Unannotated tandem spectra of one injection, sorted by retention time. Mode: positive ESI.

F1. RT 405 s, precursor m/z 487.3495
mz 121.0992 intens 0.27
mz 133.1008 intens 0.32
mz 135.1175 intens 0.61
mz 147.1175 intens 0.29
mz 149.0944 intens 0.30
mz 173.1322 intens 0.41
mz 187.1501 intens 0.38
mz 189.1647 intens 0.35
mz 201.1618 intens 0.28
mz 263.0466 intens 0.37
mz 375.1721 intens 0.45
mz 423.3259 intens 0.53
mz 429.3417 intens 0.27
mz 451.3224 intens 0.39
mz 468.3501 intens 0.49
mz 471.3044 intens 0.55
mz 485.3173 intens 0.29
mz 487.3539 intens 1.00

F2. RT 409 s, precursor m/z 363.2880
mz 95.0473 intens 0.08
mz 107.0871 intens 0.16
mz 119.0850 intens 0.07
mz 131.0876 intens 0.07
mz 145.1003 intens 0.14
mz 147.1152 intens 0.08
mz 159.0819 intens 0.06
mz 198.0961 intens 0.06
mz 201.1629 intens 0.07
mz 203.1566 intens 0.06
mz 223.0006 intens 0.07
mz 225.1032 intens 0.07
mz 241.1579 intens 0.06
mz 256.0575 intens 0.06
mz 258.1557 intens 0.06
mz 287.0405 intens 0.06
mz 291.1873 intens 0.07
mz 363.2900 intens 1.00

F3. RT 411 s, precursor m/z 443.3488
mz 95.0863 intens 0.11
mz 107.0860 intens 0.13
mz 135.1164 intens 0.13
mz 145.1017 intens 0.17
mz 147.1162 intens 0.19
mz 149.1328 intens 0.16
mz 157.1023 intens 0.14
mz 159.1162 intens 0.14
mz 161.1331 intens 0.12
mz 175.1107 intens 0.24
mz 187.1119 intens 0.11
mz 187.1472 intens 0.10
mz 201.1628 intens 0.10
mz 285.1837 intens 0.13
mz 315.2310 intens 0.10
mz 407.3291 intens 0.12
mz 425.3394 intens 0.16
mz 443.3443 intens 1.00

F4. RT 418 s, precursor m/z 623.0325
mz 331.9539 intens 0.13
mz 351.9606 intens 0.09
mz 393.9693 intens 0.21
mz 413.9754 intens 0.15
mz 415.9706 intens 0.14
mz 455.9857 intens 0.18
mz 475.9964 intens 0.21
mz 477.9897 intens 0.38
mz 529.2234 intens 0.07
mz 540.0067 intens 1.00
mz 541.0082 intens 0.11
mz 547.2330 intens 0.12
mz 558.0195 intens 0.32
mz 575.2321 intens 0.12
mz 589.2455 intens 0.11
mz 607.2547 intens 0.31
mz 608.2578 intens 0.08
mz 623.0309 intens 1.00

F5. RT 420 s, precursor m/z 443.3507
mz 109.1021 intens 0.16
mz 121.1016 intens 0.15
mz 133.1008 intens 0.13
mz 135.1160 intens 0.19
mz 145.1005 intens 0.12
mz 147.1156 intens 0.23
mz 149.1327 intens 0.12
mz 157.1002 intens 0.11
mz 159.1169 intens 0.19
mz 161.1314 intens 0.14
mz 171.1147 intens 0.14
mz 173.1328 intens 0.14
mz 175.1121 intens 0.23
mz 175.1481 intens 0.14
mz 179.0328 intens 0.11
mz 201.1265 intens 0.12
mz 425.3385 intens 0.11
mz 443.3446 intens 1.00

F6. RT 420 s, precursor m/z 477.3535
mz 107.0860 intens 0.50
mz 109.0666 intens 0.42
mz 109.1016 intens 0.41
mz 121.1014 intens 0.69
mz 123.1171 intens 0.44
mz 127.0765 intens 0.64
mz 135.1161 intens 0.43
mz 145.1019 intens 0.54
mz 147.1135 intens 0.68
mz 161.1307 intens 0.63
mz 189.1622 intens 1.00
mz 191.1037 intens 0.55
mz 195.1434 intens 0.62
mz 215.1798 intens 0.48
mz 251.0449 intens 0.57
mz 325.2124 intens 0.40
mz 353.2071 intens 0.71
mz 371.2169 intens 0.95

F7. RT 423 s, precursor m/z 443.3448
mz 107.0831 intens 0.55
mz 109.1026 intens 0.93
mz 121.1003 intens 0.62
mz 133.0970 intens 0.51
mz 135.1173 intens 1.00
mz 145.1003 intens 0.55
mz 149.1305 intens 0.56
mz 159.1187 intens 0.76
mz 161.1296 intens 0.69
mz 163.1479 intens 0.53
mz 173.0962 intens 0.58
mz 173.1334 intens 0.62
mz 175.1055 intens 0.49
mz 187.1491 intens 0.79
mz 191.1041 intens 0.79
mz 199.1514 intens 0.55
mz 201.1641 intens 0.49
mz 213.1645 intens 0.57

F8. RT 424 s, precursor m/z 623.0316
mz 269.9371 intens 0.06
mz 289.9445 intens 0.07
mz 331.9515 intens 0.14
mz 351.9598 intens 0.09
mz 353.9544 intens 0.05
mz 373.9607 intens 0.05
mz 393.9713 intens 0.26
mz 413.9768 intens 0.17
mz 415.9734 intens 0.14
mz 455.9866 intens 0.21
mz 457.9865 intens 0.06
mz 475.9934 intens 0.26
mz 477.9888 intens 0.41
mz 478.9890 intens 0.05
mz 540.0050 intens 1.00
mz 541.0088 intens 0.13
mz 558.0159 intens 0.33
mz 623.0327 intens 0.95

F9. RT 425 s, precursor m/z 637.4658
mz 100.1113 intens 0.29
mz 125.0953 intens 0.16
mz 163.1101 intens 0.27
mz 181.1223 intens 1.00
mz 228.1597 intens 0.28
mz 263.1633 intens 0.17
mz 285.2160 intens 0.44
mz 299.2307 intens 0.62
mz 327.2267 intens 0.97
mz 453.3347 intens 0.40
mz 561.2482 intens 0.31
mz 589.2392 intens 0.18
mz 603.2527 intens 0.22
mz 611.4331 intens 0.41
mz 612.4460 intens 0.17
mz 621.2758 intens 0.30
mz 622.2738 intens 0.15
mz 635.4186 intens 0.40

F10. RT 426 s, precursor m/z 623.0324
mz 269.9368 intens 0.05
mz 289.9447 intens 0.08
mz 329.9594 intens 0.05
mz 331.9528 intens 0.11
mz 351.9590 intens 0.08
mz 353.9558 intens 0.06
mz 393.9723 intens 0.20
mz 413.9771 intens 0.17
mz 415.9727 intens 0.17
mz 455.9875 intens 0.19
mz 457.9846 intens 0.06
mz 475.9924 intens 0.23
mz 477.9896 intens 0.40
mz 478.9850 intens 0.05
mz 540.0066 intens 0.92
mz 541.0086 intens 0.11
mz 558.0155 intens 0.34
mz 623.0320 intens 1.00

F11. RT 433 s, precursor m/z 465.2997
mz 119.0867 intens 0.11
mz 123.1162 intens 0.16
mz 133.0993 intens 0.09
mz 135.0780 intens 0.10
mz 137.0616 intens 0.09
mz 137.1333 intens 0.10
mz 145.1012 intens 0.09
mz 147.0833 intens 0.09
mz 157.1008 intens 0.11
mz 187.1506 intens 0.10
mz 189.1292 intens 0.10
mz 189.1642 intens 0.09
mz 191.1034 intens 0.16
mz 207.1377 intens 0.12
mz 257.1214 intens 0.20
mz 271.1324 intens 0.19
mz 463.2796 intens 0.10
mz 465.2961 intens 1.00

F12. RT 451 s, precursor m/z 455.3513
mz 109.1025 intens 0.51
mz 135.1164 intens 0.64
mz 137.1320 intens 0.59
mz 147.1180 intens 0.48
mz 159.1174 intens 0.52
mz 161.1319 intens 0.50
mz 173.1337 intens 0.54
mz 175.1112 intens 0.48
mz 187.1491 intens 0.53
mz 191.1789 intens 0.53
mz 201.1643 intens 0.58
mz 217.1600 intens 0.49
mz 340.2783 intens 0.54
mz 437.3375 intens 0.80
mz 438.3445 intens 0.49
mz 439.3531 intens 0.59
mz 453.3295 intens 0.53
mz 455.3485 intens 1.00

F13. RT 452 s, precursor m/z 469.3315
mz 109.1005 intens 0.80
mz 133.0999 intens 0.64
mz 135.1156 intens 0.58
mz 147.1153 intens 0.69
mz 149.1342 intens 0.64
mz 161.1317 intens 0.56
mz 163.1520 intens 0.60
mz 175.1495 intens 0.71
mz 187.1491 intens 0.64
mz 189.1626 intens 0.54
mz 199.1491 intens 0.81
mz 206.0450 intens 0.64
mz 213.1648 intens 0.54
mz 215.1811 intens 0.63
mz 217.1962 intens 0.62
mz 219.1340 intens 0.51
mz 453.3305 intens 0.63
mz 469.3346 intens 1.00

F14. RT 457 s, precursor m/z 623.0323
mz 289.9427 intens 0.07
mz 291.9366 intens 0.05
mz 331.9527 intens 0.11
mz 351.9590 intens 0.09
mz 353.9549 intens 0.04
mz 393.9697 intens 0.19
mz 413.9757 intens 0.13
mz 415.9717 intens 0.14
mz 455.9879 intens 0.15
mz 457.9830 intens 0.07
mz 475.9929 intens 0.19
mz 477.9889 intens 0.36
mz 478.9898 intens 0.05
mz 540.0049 intens 0.97
mz 541.0082 intens 0.10
mz 545.2507 intens 0.05
mz 558.0148 intens 0.31
mz 623.0305 intens 1.00

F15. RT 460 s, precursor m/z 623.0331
mz 287.9476 intens 0.05
mz 289.9441 intens 0.07
mz 331.9539 intens 0.11
mz 351.9614 intens 0.09
mz 353.9570 intens 0.06
mz 393.9699 intens 0.21
mz 413.9794 intens 0.12
mz 415.9730 intens 0.12
mz 455.9880 intens 0.20
mz 457.9839 intens 0.07
mz 475.9946 intens 0.21
mz 477.9888 intens 0.39
mz 478.9827 intens 0.05
mz 540.0065 intens 1.00
mz 541.0067 intens 0.10
mz 558.0156 intens 0.33
mz 621.2725 intens 0.07
mz 623.0330 intens 0.97

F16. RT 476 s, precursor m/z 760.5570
mz 126.0903 intens 0.03
mz 138.0905 intens 0.12
mz 149.1329 intens 0.03
mz 156.1011 intens 0.05
mz 184.0730 intens 1.00
mz 185.0759 intens 0.06
mz 245.2269 intens 0.05
mz 257.2260 intens 0.04
mz 261.2255 intens 0.04
mz 272.2589 intens 0.11
mz 273.2206 intens 0.06
mz 274.2284 intens 0.05
mz 274.2512 intens 0.04
mz 278.2503 intens 0.03
mz 290.2464 intens 0.06
mz 291.2322 intens 0.03
mz 308.2580 intens 0.05
mz 562.4943 intens 0.03

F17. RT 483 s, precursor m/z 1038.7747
mz 421.3447 intens 0.03
mz 423.3658 intens 0.04
mz 437.3416 intens 1.00
mz 438.3451 intens 0.23
mz 439.3461 intens 0.02
mz 497.3618 intens 0.82
mz 498.3664 intens 0.19
mz 519.3383 intens 0.03
mz 521.3571 intens 0.02
mz 523.3746 intens 0.04
mz 535.3209 intens 0.03
mz 537.3548 intens 0.09
mz 538.3593 intens 0.04
mz 539.3693 intens 0.14
mz 540.3682 intens 0.04
mz 541.3575 intens 0.03
mz 546.4500 intens 0.02

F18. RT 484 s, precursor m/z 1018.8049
mz 149.0970 intens 0.09
mz 175.1126 intens 0.08
mz 205.1602 intens 0.11
mz 205.1923 intens 0.17
mz 219.2106 intens 0.19
mz 395.3625 intens 0.08
mz 405.3506 intens 0.15
mz 421.3454 intens 0.10
mz 423.3620 intens 1.00
mz 424.3633 intens 0.30
mz 483.3815 intens 0.31
mz 484.3889 intens 0.12
mz 517.3770 intens 0.08
mz 519.3429 intens 0.10
mz 521.3596 intens 0.29
mz 522.3591 intens 0.10
mz 523.3761 intens 0.43
mz 524.3755 intens 0.12

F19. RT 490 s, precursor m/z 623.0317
mz 287.9487 intens 0.04
mz 289.9435 intens 0.05
mz 311.9485 intens 0.05
mz 331.9538 intens 0.12
mz 333.9477 intens 0.04
mz 351.9583 intens 0.09
mz 353.9547 intens 0.06
mz 393.9719 intens 0.24
mz 413.9766 intens 0.15
mz 415.9718 intens 0.15
mz 455.9882 intens 0.19
mz 457.9850 intens 0.06
mz 475.9932 intens 0.25
mz 477.9898 intens 0.43
mz 540.0064 intens 1.00
mz 541.0060 intens 0.14
mz 558.0167 intens 0.28
mz 623.0323 intens 0.99

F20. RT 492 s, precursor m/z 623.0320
mz 269.9395 intens 0.05
mz 289.9448 intens 0.09
mz 291.9373 intens 0.05
mz 311.9486 intens 0.05
mz 329.9565 intens 0.06
mz 331.9511 intens 0.11
mz 351.9607 intens 0.10
mz 353.9564 intens 0.06
mz 393.9710 intens 0.21
mz 413.9788 intens 0.12
mz 415.9713 intens 0.15
mz 455.9881 intens 0.17
mz 475.9944 intens 0.24
mz 477.9896 intens 0.35
mz 540.0067 intens 1.00
mz 541.0099 intens 0.12
mz 558.0183 intens 0.36
mz 623.0316 intens 0.97

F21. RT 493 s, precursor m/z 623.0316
mz 269.9365 intens 0.06
mz 289.9423 intens 0.05
mz 331.9522 intens 0.11
mz 351.9594 intens 0.09
mz 353.9567 intens 0.06
mz 373.9662 intens 0.05
mz 393.9690 intens 0.19
mz 413.9778 intens 0.18
mz 415.9714 intens 0.13
mz 455.9886 intens 0.20
mz 457.9841 intens 0.07
mz 475.9928 intens 0.24
mz 477.9896 intens 0.33
mz 478.9905 intens 0.05
mz 540.0059 intens 1.00
mz 541.0103 intens 0.10
mz 558.0165 intens 0.28
mz 623.0335 intens 0.98

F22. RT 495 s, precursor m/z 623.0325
mz 269.9348 intens 0.05
mz 280.1535 intens 0.05
mz 289.9418 intens 0.07
mz 291.9374 intens 0.06
mz 331.9538 intens 0.12
mz 333.9508 intens 0.05
mz 351.9588 intens 0.07
mz 393.9718 intens 0.22
mz 413.9765 intens 0.16
mz 415.9730 intens 0.12
mz 455.9867 intens 0.18
mz 457.9818 intens 0.07
mz 475.9930 intens 0.27
mz 477.9894 intens 0.41
mz 540.0057 intens 0.99
mz 541.0067 intens 0.11
mz 558.0154 intens 0.32
mz 623.0311 intens 1.00

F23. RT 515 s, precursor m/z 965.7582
mz 177.1655 intens 0.02
mz 191.1791 intens 0.02
mz 219.1744 intens 1.00
mz 219.2107 intens 0.02
mz 220.1773 intens 0.15
mz 233.1892 intens 0.05
mz 423.3616 intens 0.10
mz 424.3687 intens 0.03
mz 483.3822 intens 0.20
mz 484.3872 intens 0.07
mz 485.3581 intens 0.03

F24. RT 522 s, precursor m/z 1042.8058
mz 217.1580 intens 0.02
mz 277.1772 intens 0.03
mz 405.3544 intens 0.02
mz 423.3636 intens 0.09
mz 465.3736 intens 0.05
mz 528.4401 intens 0.02
mz 544.4360 intens 1.00
mz 545.4401 intens 0.41
mz 546.4435 intens 0.10
mz 547.4313 intens 0.02

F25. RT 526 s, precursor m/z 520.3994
mz 125.0591 intens 0.04
mz 149.0973 intens 0.13
mz 163.0744 intens 0.03
mz 163.1099 intens 0.05
mz 173.0942 intens 0.03
mz 181.1222 intens 0.04
mz 190.1220 intens 0.12
mz 191.1065 intens 0.28
mz 208.1336 intens 0.05
mz 209.1166 intens 0.11
mz 232.1312 intens 0.09
mz 250.1441 intens 1.00
mz 251.1469 intens 0.16
mz 278.1392 intens 0.23
mz 279.1412 intens 0.04
mz 296.1517 intens 0.21
mz 408.2727 intens 0.08
mz 520.3998 intens 0.17

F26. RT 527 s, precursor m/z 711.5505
mz 210.0736 intens 0.06
mz 216.1420 intens 0.05
mz 244.1294 intens 0.09
mz 251.0892 intens 0.08
mz 262.1436 intens 0.16
mz 280.1495 intens 0.06
mz 288.1217 intens 0.07
mz 290.1377 intens 0.20
mz 306.1347 intens 0.05
mz 308.1488 intens 1.00
mz 309.1529 intens 0.17
mz 364.2114 intens 0.08
mz 368.2066 intens 0.07
mz 382.2213 intens 0.07
mz 423.3616 intens 0.05
mz 610.4665 intens 0.09
mz 709.4965 intens 0.05
mz 711.5441 intens 0.09

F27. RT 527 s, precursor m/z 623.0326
mz 287.9446 intens 0.05
mz 289.9435 intens 0.08
mz 291.9393 intens 0.06
mz 329.9584 intens 0.05
mz 331.9539 intens 0.10
mz 351.9594 intens 0.09
mz 373.9640 intens 0.05
mz 393.9712 intens 0.23
mz 413.9758 intens 0.19
mz 415.9731 intens 0.13
mz 455.9884 intens 0.17
mz 457.9828 intens 0.07
mz 475.9946 intens 0.25
mz 477.9910 intens 0.40
mz 540.0068 intens 1.00
mz 541.0068 intens 0.11
mz 558.0170 intens 0.35
mz 623.0332 intens 0.89

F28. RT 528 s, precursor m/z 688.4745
mz 137.0616 intens 0.06
mz 165.0913 intens 0.07
mz 195.1000 intens 0.05
mz 234.1513 intens 0.05
mz 251.0901 intens 0.12
mz 262.1444 intens 0.09
mz 290.1374 intens 0.05
mz 308.1497 intens 0.16
mz 309.1533 intens 0.05
mz 514.3162 intens 0.04
mz 516.3291 intens 0.10
mz 576.3441 intens 0.10
mz 577.3554 intens 0.04
mz 628.4567 intens 0.20
mz 629.4637 intens 0.09
mz 685.4890 intens 0.04
mz 686.4615 intens 0.12
mz 688.4770 intens 1.00

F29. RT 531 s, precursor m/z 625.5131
mz 175.1499 intens 0.03
mz 189.1645 intens 0.04
mz 262.1084 intens 0.03
mz 264.1236 intens 0.12
mz 265.1281 intens 0.02
mz 282.1365 intens 0.03
mz 317.2105 intens 0.02
mz 393.9736 intens 0.03
mz 423.3630 intens 0.03
mz 455.9874 intens 0.03
mz 475.9932 intens 0.04
mz 477.9869 intens 0.05
mz 540.0074 intens 0.15
mz 541.0104 intens 0.05
mz 558.0206 intens 0.06
mz 559.0185 intens 0.02
mz 622.0306 intens 1.00
mz 623.0336 intens 0.31

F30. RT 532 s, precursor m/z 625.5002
mz 135.1180 intens 0.04
mz 175.1467 intens 0.06
mz 189.1634 intens 0.17
mz 217.1587 intens 0.10
mz 235.1697 intens 0.05
mz 264.1218 intens 0.06
mz 271.2067 intens 0.07
mz 317.2114 intens 0.05
mz 393.9705 intens 0.04
mz 407.3312 intens 0.04
mz 415.9762 intens 0.03
mz 455.9840 intens 0.04
mz 477.9879 intens 0.07
mz 540.0060 intens 0.17
mz 541.0135 intens 0.05
mz 558.0181 intens 0.05
mz 622.0279 intens 1.00
mz 623.0323 intens 0.37

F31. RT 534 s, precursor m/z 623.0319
mz 165.0908 intens 0.13
mz 262.1073 intens 0.05
mz 289.9431 intens 0.07
mz 331.9538 intens 0.11
mz 351.9594 intens 0.08
mz 393.9703 intens 0.25
mz 413.9753 intens 0.11
mz 415.9719 intens 0.16
mz 429.3713 intens 0.14
mz 430.3735 intens 0.08
mz 455.9886 intens 0.18
mz 457.9870 intens 0.05
mz 475.9930 intens 0.23
mz 477.9877 intens 0.39
mz 540.0048 intens 1.00
mz 541.0086 intens 0.11
mz 558.0167 intens 0.31
mz 623.0302 intens 0.94

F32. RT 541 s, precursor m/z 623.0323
mz 178.0837 intens 0.08
mz 269.9375 intens 0.07
mz 291.9457 intens 0.06
mz 331.9532 intens 0.15
mz 351.9613 intens 0.12
mz 393.9707 intens 0.23
mz 413.9798 intens 0.15
mz 415.9730 intens 0.17
mz 455.9856 intens 0.23
mz 457.9839 intens 0.07
mz 475.9920 intens 0.26
mz 477.9885 intens 0.41
mz 478.9872 intens 0.06
mz 540.0088 intens 1.00
mz 541.0132 intens 0.11
mz 558.0167 intens 0.27
mz 559.0231 intens 0.07
mz 623.0373 intens 0.96

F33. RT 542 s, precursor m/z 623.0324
mz 178.0855 intens 0.07
mz 287.9473 intens 0.06
mz 289.9421 intens 0.06
mz 331.9517 intens 0.11
mz 333.9510 intens 0.07
mz 351.9589 intens 0.14
mz 373.9643 intens 0.06
mz 393.9697 intens 0.23
mz 413.9742 intens 0.15
mz 415.9684 intens 0.14
mz 455.9851 intens 0.20
mz 457.9852 intens 0.07
mz 475.9908 intens 0.28
mz 477.9879 intens 0.46
mz 540.0065 intens 1.00
mz 541.0120 intens 0.12
mz 558.0177 intens 0.34
mz 623.0323 intens 0.93

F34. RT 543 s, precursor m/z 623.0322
mz 289.9414 intens 0.05
mz 329.9612 intens 0.05
mz 331.9532 intens 0.11
mz 351.9592 intens 0.08
mz 353.9543 intens 0.06
mz 393.9690 intens 0.14
mz 413.9785 intens 0.13
mz 415.9719 intens 0.13
mz 455.9873 intens 0.18
mz 457.9880 intens 0.07
mz 475.9933 intens 0.23
mz 477.9901 intens 0.34
mz 478.9885 intens 0.05
mz 540.0071 intens 0.92
mz 541.0082 intens 0.11
mz 558.0176 intens 0.29
mz 559.0149 intens 0.05
mz 623.0316 intens 1.00

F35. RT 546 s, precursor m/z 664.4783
mz 135.1179 intens 0.30
mz 187.1471 intens 0.20
mz 225.1120 intens 0.17
mz 234.1451 intens 0.25
mz 260.1321 intens 0.22
mz 262.1486 intens 0.16
mz 278.1370 intens 0.38
mz 324.1432 intens 0.24
mz 334.2035 intens 0.23
mz 336.2104 intens 0.17
mz 372.2549 intens 0.17
mz 411.3502 intens 0.16
mz 440.2350 intens 0.41
mz 552.3560 intens 0.59
mz 553.3495 intens 0.27
mz 585.4778 intens 0.17
mz 662.4958 intens 0.35
mz 664.4791 intens 1.00

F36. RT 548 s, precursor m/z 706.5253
mz 125.0610 intens 0.09
mz 181.1219 intens 1.00
mz 182.1242 intens 0.12
mz 229.1206 intens 0.08
mz 280.1515 intens 0.08
mz 306.1328 intens 0.22
mz 324.1416 intens 0.09
mz 334.1312 intens 0.10
mz 352.1365 intens 0.10
mz 370.1504 intens 0.11
mz 437.3406 intens 0.13
mz 439.3556 intens 0.44
mz 482.2713 intens 0.26
mz 483.2737 intens 0.09
mz 548.3936 intens 0.08
mz 594.4011 intens 0.53
mz 595.4072 intens 0.20
mz 706.5212 intens 0.91

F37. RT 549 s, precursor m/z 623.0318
mz 310.0716 intens 0.69
mz 311.0751 intens 0.12
mz 331.9552 intens 0.10
mz 393.9711 intens 0.21
mz 395.9647 intens 0.06
mz 413.9774 intens 0.13
mz 415.9741 intens 0.14
mz 455.9872 intens 0.20
mz 457.9850 intens 0.07
mz 475.9949 intens 0.25
mz 477.9895 intens 0.37
mz 540.0062 intens 1.00
mz 541.0115 intens 0.09
mz 558.0188 intens 0.33
mz 576.3684 intens 0.68
mz 577.3693 intens 0.33
mz 578.3760 intens 0.08
mz 623.0318 intens 0.79

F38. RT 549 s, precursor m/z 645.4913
mz 95.0857 intens 0.04
mz 177.0884 intens 1.00
mz 178.0895 intens 0.09
mz 193.1196 intens 0.28
mz 237.1489 intens 0.03
mz 249.1451 intens 0.03
mz 265.1762 intens 0.19
mz 266.1782 intens 0.03
mz 286.1422 intens 0.05
mz 309.2034 intens 0.18
mz 337.2358 intens 0.19
mz 338.2360 intens 0.03
mz 378.2286 intens 0.04
mz 395.3583 intens 0.03
mz 396.3694 intens 0.03
mz 406.2229 intens 0.04
mz 469.3495 intens 0.07
mz 643.4941 intens 0.06

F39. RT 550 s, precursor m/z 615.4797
mz 151.0742 intens 0.04
mz 169.0484 intens 0.06
mz 169.0821 intens 0.03
mz 177.0886 intens 1.00
mz 178.0900 intens 0.12
mz 193.1200 intens 0.46
mz 194.1192 intens 0.04
mz 197.0826 intens 0.03
mz 203.1787 intens 0.04
mz 223.0594 intens 0.05
mz 241.0701 intens 0.10
mz 309.2006 intens 0.15
mz 337.2342 intens 0.21
mz 338.2356 intens 0.03
mz 411.3676 intens 0.04
mz 469.3491 intens 0.10
mz 470.3464 intens 0.04
mz 613.4438 intens 0.03

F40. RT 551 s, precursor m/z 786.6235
mz 137.0597 intens 0.08
mz 165.0907 intens 1.00
mz 166.0950 intens 0.08
mz 184.0725 intens 0.08
mz 199.1112 intens 0.09
mz 203.1059 intens 0.08
mz 205.1210 intens 0.05
mz 249.1842 intens 0.08
mz 277.1797 intens 0.34
mz 278.1808 intens 0.06
mz 295.1900 intens 0.10
mz 427.3554 intens 0.08
mz 429.3702 intens 0.12
mz 687.5336 intens 0.08
mz 705.5441 intens 0.33
mz 706.5450 intens 0.18
mz 707.5543 intens 0.04
mz 723.5521 intens 0.05

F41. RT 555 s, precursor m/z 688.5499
mz 111.0446 intens 0.09
mz 135.1156 intens 0.05
mz 163.1108 intens 0.12
mz 177.1261 intens 0.06
mz 181.1218 intens 1.00
mz 182.1247 intens 0.10
mz 183.1374 intens 0.18
mz 205.1210 intens 0.05
mz 231.1010 intens 0.14
mz 273.1843 intens 0.10
mz 283.1678 intens 0.08
mz 301.1790 intens 0.78
mz 302.1820 intens 0.19
mz 307.2979 intens 0.04
mz 319.1885 intens 0.17
mz 329.1732 intens 0.05
mz 347.1840 intens 0.05
mz 625.4780 intens 0.04

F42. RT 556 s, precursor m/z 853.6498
mz 159.1201 intens 0.06
mz 193.1217 intens 0.09
mz 260.1652 intens 0.06
mz 288.1628 intens 0.10
mz 295.1193 intens 0.06
mz 304.1522 intens 0.07
mz 306.1687 intens 0.11
mz 316.1501 intens 0.07
mz 332.1462 intens 0.18
mz 334.1647 intens 1.00
mz 335.1700 intens 0.19
mz 350.1613 intens 0.13
mz 352.1731 intens 0.38
mz 353.1793 intens 0.09
mz 445.2713 intens 0.07
mz 464.2993 intens 0.09
mz 519.3446 intens 0.13
mz 853.6434 intens 0.17

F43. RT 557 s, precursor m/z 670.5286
mz 149.0569 intens 0.14
mz 149.0933 intens 0.15
mz 193.0490 intens 0.25
mz 211.0603 intens 0.40
mz 229.0687 intens 0.88
mz 339.2645 intens 0.22
mz 340.2704 intens 0.15
mz 341.2751 intens 0.14
mz 407.3276 intens 0.56
mz 411.3254 intens 0.60
mz 411.3577 intens 0.29
mz 412.3312 intens 0.18
mz 435.3240 intens 0.37
mz 453.3324 intens 0.89
mz 454.3359 intens 0.52
mz 471.3411 intens 1.00
mz 472.3424 intens 0.29
mz 625.4854 intens 0.14

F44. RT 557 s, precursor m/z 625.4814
mz 181.1237 intens 0.04
mz 301.1806 intens 0.07
mz 331.9540 intens 0.05
mz 351.9613 intens 0.03
mz 393.9710 intens 0.03
mz 412.3295 intens 0.03
mz 413.9751 intens 0.05
mz 415.9780 intens 0.03
mz 437.3412 intens 0.97
mz 438.3454 intens 0.32
mz 439.3475 intens 0.04
mz 475.9928 intens 0.05
mz 477.9918 intens 0.07
mz 540.0049 intens 0.14
mz 541.0143 intens 0.07
mz 558.0169 intens 0.05
mz 622.0289 intens 1.00
mz 623.0318 intens 0.37

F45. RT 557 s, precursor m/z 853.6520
mz 183.1014 intens 0.10
mz 260.1664 intens 0.10
mz 288.1586 intens 0.16
mz 295.1132 intens 0.09
mz 306.1710 intens 0.11
mz 316.1549 intens 0.17
mz 332.1460 intens 0.23
mz 333.1454 intens 0.09
mz 334.1636 intens 0.89
mz 335.1675 intens 0.31
mz 350.1611 intens 0.09
mz 351.1620 intens 0.07
mz 352.1743 intens 1.00
mz 353.1761 intens 0.22
mz 464.2993 intens 0.10
mz 519.3370 intens 0.14
mz 520.3497 intens 0.07
mz 853.6515 intens 0.24

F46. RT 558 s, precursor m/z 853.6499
mz 260.1665 intens 0.05
mz 270.1481 intens 0.08
mz 288.1569 intens 0.16
mz 290.1721 intens 0.06
mz 295.1206 intens 0.06
mz 306.1705 intens 0.30
mz 316.1557 intens 0.18
mz 317.1598 intens 0.04
mz 332.1495 intens 0.13
mz 334.1645 intens 0.99
mz 335.1703 intens 0.18
mz 350.1565 intens 0.07
mz 352.1742 intens 1.00
mz 353.1786 intens 0.24
mz 464.2989 intens 0.10
mz 519.3438 intens 0.05
mz 851.6400 intens 0.05
mz 853.6585 intens 0.25

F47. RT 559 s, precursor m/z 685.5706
mz 165.0903 intens 0.24
mz 175.0728 intens 0.12
mz 177.0925 intens 0.11
mz 181.1215 intens 1.00
mz 189.0901 intens 0.21
mz 202.0693 intens 0.20
mz 203.1061 intens 0.32
mz 217.1209 intens 0.15
mz 229.1222 intens 0.51
mz 243.1375 intens 0.11
mz 268.1903 intens 0.12
mz 282.2799 intens 0.27
mz 296.1854 intens 0.12
mz 314.1976 intens 0.16
mz 425.3400 intens 0.69
mz 426.3448 intens 0.14
mz 454.3409 intens 0.18
mz 621.4466 intens 0.11

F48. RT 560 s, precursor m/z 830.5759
mz 135.0794 intens 0.05
mz 209.1144 intens 0.04
mz 242.1526 intens 0.04
mz 270.1481 intens 0.07
mz 288.1662 intens 0.04
mz 306.1707 intens 0.12
mz 316.1579 intens 0.06
mz 334.1634 intens 0.26
mz 335.1719 intens 0.07
mz 352.1768 intens 0.21
mz 353.1784 intens 0.06
mz 592.2725 intens 0.05
mz 593.2795 intens 0.06
mz 770.5501 intens 0.20
mz 771.5453 intens 0.06
mz 827.6053 intens 0.04
mz 828.5577 intens 0.09
mz 830.5747 intens 1.00

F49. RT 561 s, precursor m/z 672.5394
mz 149.0605 intens 0.07
mz 161.1299 intens 0.03
mz 167.0700 intens 0.05
mz 185.0838 intens 0.04
mz 193.0481 intens 0.18
mz 195.0650 intens 0.12
mz 195.1017 intens 0.04
mz 211.0587 intens 0.19
mz 213.0748 intens 1.00
mz 214.0815 intens 0.13
mz 215.0773 intens 0.04
mz 229.0675 intens 0.03
mz 231.0891 intens 0.08
mz 253.1417 intens 0.03
mz 271.0844 intens 0.04
mz 343.2092 intens 0.03
mz 345.1380 intens 0.03
mz 411.3592 intens 0.03

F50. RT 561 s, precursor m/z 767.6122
mz 210.0761 intens 0.11
mz 244.1332 intens 0.08
mz 251.0885 intens 0.10
mz 262.1449 intens 0.08
mz 275.1619 intens 0.08
mz 277.1776 intens 0.22
mz 278.1829 intens 0.08
mz 288.1262 intens 0.09
mz 290.1401 intens 0.13
mz 306.1317 intens 0.24
mz 308.1491 intens 1.00
mz 309.1546 intens 0.15
mz 350.1919 intens 0.12
mz 382.2228 intens 0.28
mz 411.3636 intens 0.08
mz 424.2714 intens 0.14
mz 554.4015 intens 0.16
mz 666.5310 intens 0.24

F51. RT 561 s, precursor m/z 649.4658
mz 177.0565 intens 0.06
mz 195.0634 intens 0.13
mz 213.0750 intens 0.64
mz 214.0766 intens 0.08
mz 305.1737 intens 0.06
mz 336.0872 intens 0.06
mz 423.2014 intens 0.07
mz 477.3206 intens 0.13
mz 478.3195 intens 0.06
mz 535.3289 intens 0.15
mz 537.3405 intens 0.23
mz 538.3370 intens 0.05
mz 589.4435 intens 0.22
mz 590.4579 intens 0.09
mz 602.3906 intens 0.09
mz 646.5111 intens 0.05
mz 647.4498 intens 0.38
mz 649.4648 intens 1.00

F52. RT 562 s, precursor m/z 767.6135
mz 244.1311 intens 0.10
mz 262.1427 intens 0.09
mz 280.1542 intens 0.06
mz 288.1219 intens 0.07
mz 290.1404 intens 0.13
mz 306.1324 intens 0.09
mz 308.1488 intens 1.00
mz 309.1523 intens 0.16
mz 324.1417 intens 0.04
mz 326.1593 intens 0.06
mz 382.2246 intens 0.07
mz 411.3616 intens 0.03
mz 424.2682 intens 0.09
mz 442.2815 intens 0.04
mz 512.3580 intens 0.03
mz 554.4050 intens 0.06
mz 666.5353 intens 0.07
mz 767.6076 intens 0.09

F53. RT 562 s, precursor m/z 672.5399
mz 119.0906 intens 0.08
mz 121.1059 intens 0.09
mz 159.1207 intens 0.08
mz 161.1320 intens 0.08
mz 181.1187 intens 0.15
mz 183.0636 intens 0.09
mz 187.1475 intens 0.11
mz 189.1661 intens 0.08
mz 193.0472 intens 0.28
mz 195.0652 intens 0.20
mz 203.1414 intens 0.07
mz 211.0594 intens 1.00
mz 212.0675 intens 0.12
mz 213.0761 intens 0.76
mz 214.0853 intens 0.08
mz 231.0874 intens 0.09
mz 411.3591 intens 0.19
mz 412.3643 intens 0.07

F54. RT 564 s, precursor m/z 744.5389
mz 217.1206 intens 0.03
mz 244.1348 intens 0.05
mz 251.0910 intens 0.21
mz 252.1022 intens 0.05
mz 253.1029 intens 0.03
mz 262.1427 intens 0.06
mz 280.1540 intens 0.09
mz 290.1377 intens 0.08
mz 305.1758 intens 0.05
mz 308.1505 intens 0.25
mz 309.1512 intens 0.05
mz 363.1687 intens 0.07
mz 572.3948 intens 0.04
mz 632.4106 intens 0.10
mz 684.5195 intens 0.15
mz 685.5162 intens 0.08
mz 742.5177 intens 0.10
mz 744.5382 intens 1.00

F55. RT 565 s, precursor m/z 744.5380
mz 189.1622 intens 0.04
mz 244.1358 intens 0.06
mz 251.0907 intens 0.42
mz 262.1452 intens 0.06
mz 269.1008 intens 0.04
mz 280.1533 intens 0.05
mz 308.1480 intens 0.14
mz 309.1552 intens 0.06
mz 326.1646 intens 0.06
mz 489.3134 intens 0.05
mz 572.3865 intens 0.06
mz 632.4150 intens 0.08
mz 633.4174 intens 0.05
mz 684.5134 intens 0.14
mz 685.5248 intens 0.09
mz 701.4339 intens 0.05
mz 742.5232 intens 0.11
mz 744.5379 intens 1.00

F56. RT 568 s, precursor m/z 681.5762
mz 163.1079 intens 0.08
mz 190.1205 intens 0.10
mz 192.1391 intens 0.20
mz 205.1211 intens 0.06
mz 220.0978 intens 0.24
mz 225.0752 intens 0.06
mz 236.1265 intens 0.07
mz 262.1069 intens 0.69
mz 263.1050 intens 0.07
mz 264.1225 intens 1.00
mz 265.1262 intens 0.09
mz 280.1181 intens 0.35
mz 281.1223 intens 0.06
mz 282.1328 intens 0.42
mz 283.1348 intens 0.10
mz 437.3429 intens 0.06
mz 523.3797 intens 0.09
mz 621.4478 intens 0.05

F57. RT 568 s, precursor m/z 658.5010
mz 165.0911 intens 0.04
mz 181.1233 intens 0.02
mz 225.0754 intens 0.05
mz 227.0915 intens 0.10
mz 320.1104 intens 0.03
mz 322.1269 intens 0.03
mz 370.2294 intens 0.03
mz 388.2472 intens 0.03
mz 416.2375 intens 0.03
mz 432.2366 intens 0.09
mz 433.2396 intens 0.04
mz 434.2489 intens 0.09
mz 544.3590 intens 0.08
mz 545.3606 intens 0.02
mz 546.3766 intens 0.23
mz 547.3781 intens 0.08
mz 656.4857 intens 0.26
mz 658.5009 intens 1.00

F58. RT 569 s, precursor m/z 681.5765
mz 147.1200 intens 0.05
mz 163.1118 intens 0.05
mz 168.1037 intens 0.06
mz 175.1117 intens 0.05
mz 190.1227 intens 0.14
mz 192.1389 intens 0.33
mz 216.0992 intens 0.05
mz 218.1181 intens 0.09
mz 220.0970 intens 0.06
mz 221.1551 intens 0.06
mz 236.1285 intens 0.11
mz 262.1082 intens 0.20
mz 264.1234 intens 1.00
mz 265.1264 intens 0.18
mz 280.1202 intens 0.09
mz 282.1331 intens 0.54
mz 283.1375 intens 0.08
mz 437.3429 intens 0.11

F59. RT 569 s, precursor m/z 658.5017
mz 109.1004 intens 0.02
mz 153.0521 intens 0.02
mz 165.0881 intens 0.03
mz 177.1672 intens 0.02
mz 203.1808 intens 0.02
mz 225.0775 intens 0.03
mz 265.1255 intens 0.03
mz 304.1248 intens 0.02
mz 322.1298 intens 0.02
mz 432.2340 intens 0.02
mz 434.2519 intens 0.11
mz 544.3657 intens 0.04
mz 545.3575 intens 0.02
mz 546.3778 intens 0.34
mz 547.3791 intens 0.13
mz 655.4985 intens 0.02
mz 656.4824 intens 0.08
mz 658.5012 intens 1.00

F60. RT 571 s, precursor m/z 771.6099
mz 182.0815 intens 0.28
mz 189.1621 intens 0.13
mz 200.0926 intens 0.17
mz 210.0737 intens 0.16
mz 228.0859 intens 0.41
mz 246.0962 intens 0.13
mz 340.2078 intens 0.16
mz 358.2246 intens 0.13
mz 382.2209 intens 0.34
mz 396.2791 intens 0.16
mz 424.2623 intens 0.16
mz 442.2828 intens 0.19
mz 451.3181 intens 0.10
mz 554.4106 intens 0.23
mz 555.4091 intens 0.14
mz 666.5291 intens 1.00
mz 667.5334 intens 0.51
mz 668.5359 intens 0.13

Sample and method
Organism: Atta texana
Instrument: maXis
Method: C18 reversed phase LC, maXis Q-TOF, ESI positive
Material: fungus garden
Setting: fungus garden layer D
Extract: dichloromethane-methanol (2:1)
Title: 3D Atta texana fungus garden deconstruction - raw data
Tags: Atta texana, Fungus-growing Atta texana
MassIVE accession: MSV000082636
